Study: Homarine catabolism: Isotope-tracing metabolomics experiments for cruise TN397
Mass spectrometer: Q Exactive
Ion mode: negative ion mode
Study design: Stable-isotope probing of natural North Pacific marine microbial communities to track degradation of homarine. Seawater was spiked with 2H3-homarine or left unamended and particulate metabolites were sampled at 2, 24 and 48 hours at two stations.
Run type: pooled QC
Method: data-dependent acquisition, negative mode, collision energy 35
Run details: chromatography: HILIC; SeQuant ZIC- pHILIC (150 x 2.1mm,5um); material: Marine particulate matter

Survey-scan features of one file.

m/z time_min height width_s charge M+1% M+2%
80.8772 8.04 1.8e5 2 - - -
124.9904 8.04 1.8e5 40 - - -
175.0619 8.04 1.6e5 1 - - -
65.9973 8.04 1.5e5 1 - - -
96.0556 8.04 1.5e5 3 - - -
98.9547 8.04 1.5e5 1 - - -
78.8807 8.04 1.5e5 2 - - -
172.9572 8.04 1.5e5 12 - - -
134.0714 8.04 1.3e5 1 - - -
149.0460 8.04 1.3e5 1 - - -
84.0192 8.04 1.2e5 1 - - -
177.0776 8.04 1.2e5 1 - - -
121.0397 8.04 1.2e5 1 - - -
146.0715 8.04 1.0e5 1 - - -
125.0347 8.04 9.9e4 1 - - -
112.0505 8.04 9.9e4 1 - - -
133.0510 8.05 3.9e5 1 - - -
118.0400 8.05 3.6e5 1 - - -
105.0447 8.05 3.4e5 5 - - -
148.0507 8.05 3.0e5 2 - - -
123.0553 8.05 3.0e5 2 - - -
150.0664 8.05 2.6e5 1 - - -
90.0086 8.05 2.6e5 1 - - -
159.0669 8.05 2.2e5 1 - - -
147.0667 8.05 2.1e5 1 - - -
157.0512 8.05 1.9e5 3 - - -
135.0667 8.05 1.8e5 1 - - -
171.0669 8.05 1.7e5 3 - - -
138.0664 8.05 1.6e5 2 - - -
99.0188 8.05 1.4e5 38 - - -
162.0665 8.05 1.4e5 1 - - -
173.0825 8.05 1.3e5 1 - - -
186.0779 8.05 1.3e5 1 - - -
76.9868 8.05 1.2e5 3 - - -
119.0241 8.05 1.1e5 1 - - -
160.0621 8.05 1.1e5 1 - - -
116.0243 8.05 1.0e5 2 - - -
110.0712 8.05 9.8e4 1 - - -
80.9547 8.05 9.2e4 2 - - -
144.0558 8.05 9.2e4 5 - - -
61.0167 8.08 3.8e5 2 - - -
98.9657 8.08 1.6e5 3 - - -
61.0173 8.09 3.5e5 1 - - -
74.9926 8.09 2.0e5 2 - - -
96.9763 8.09 4.0e5 56 - - -
76.9868 8.11 1.1e5 1 - - -
115.0754 8.12 1.9e5 27 - - -
61.1151 8.13 1.5e5 3 - - -
267.0737 8.14 2.3e5 20 1 16 -
98.9657 8.14 2.1e5 4 - - -
122.0348 8.14 1.5e5 2 - - -
61.0174 8.14 2.0e5 1 - - -
122.0348 8.16 9.8e4 1 - - -
61.0011 8.16 1.4e5 2 - - -
98.9656 8.17 2.2e5 2 - - -
74.9926 8.18 2.2e5 18 - - -
122.0349 8.19 1.3e5 4 - - -
135.0666 8.19 1.1e5 2 - - -
98.9656 8.19 2.6e5 2 - - -
86.0236 8.21 1.8e5 38 - - -
98.9657 8.24 3.8e5 2 - - -
254.8821 8.24 3.9e5 12 - - -
252.8841 8.24 3.5e5 20 - - -
61.0173 8.25 2.4e5 1 - - -
122.0348 8.25 9.1e4 1 - - -
122.0349 8.29 1.3e5 3 - - -
157.0512 8.32 1.7e5 6 - - -
111.0189 8.32 9.2e4 12 - - -
145.0511 8.32 5.8e5 2 1 7 -
66.0085 8.32 4.8e5 1 - - -
131.0354 8.32 4.3e5 2 - - -
133.0510 8.32 4.2e5 3 1 5 13
134.0350 8.32 4.1e5 2 1 9 -
118.0400 8.32 3.7e5 2 - - -
148.0508 8.32 3.7e5 2 1 5 -
122.0349 8.32 3.3e5 2 - - -
163.0618 8.32 3.3e5 2 - - -
95.0239 8.32 2.8e5 2 - - -
90.0086 8.32 2.8e5 2 - - -
105.0447 8.32 2.6e5 23 - - -
147.0667 8.32 2.4e5 3 - - -
108.0192 8.32 2.4e5 2 - - -
108.0556 8.32 2.3e5 2 - - -
159.0668 8.32 2.0e5 3 - - -
84.0192 8.32 2.0e5 1 - - -
130.0401 8.32 2.0e5 15 - - -
135.0666 8.32 2.0e5 2 - - -
171.0669 8.32 1.9e5 4 1 10 -
175.0619 8.32 1.6e5 2 - - -
93.0083 8.32 1.6e5 14 - - -
82.9530 8.32 1.5e5 1 - - -
138.0663 8.32 1.4e5 3 - - -
99.0188 8.32 1.3e5 4 - - -
98.9548 8.32 1.3e5 2 - - -
146.0715 8.32 1.3e5 3 - - -
160.0621 8.32 1.3e5 2 - - -
149.0460 8.32 1.3e5 2 - - -
177.0776 8.32 1.2e5 2 - - -
173.0826 8.32 1.2e5 2 - - -
162.0666 8.32 1.2e5 3 - - -
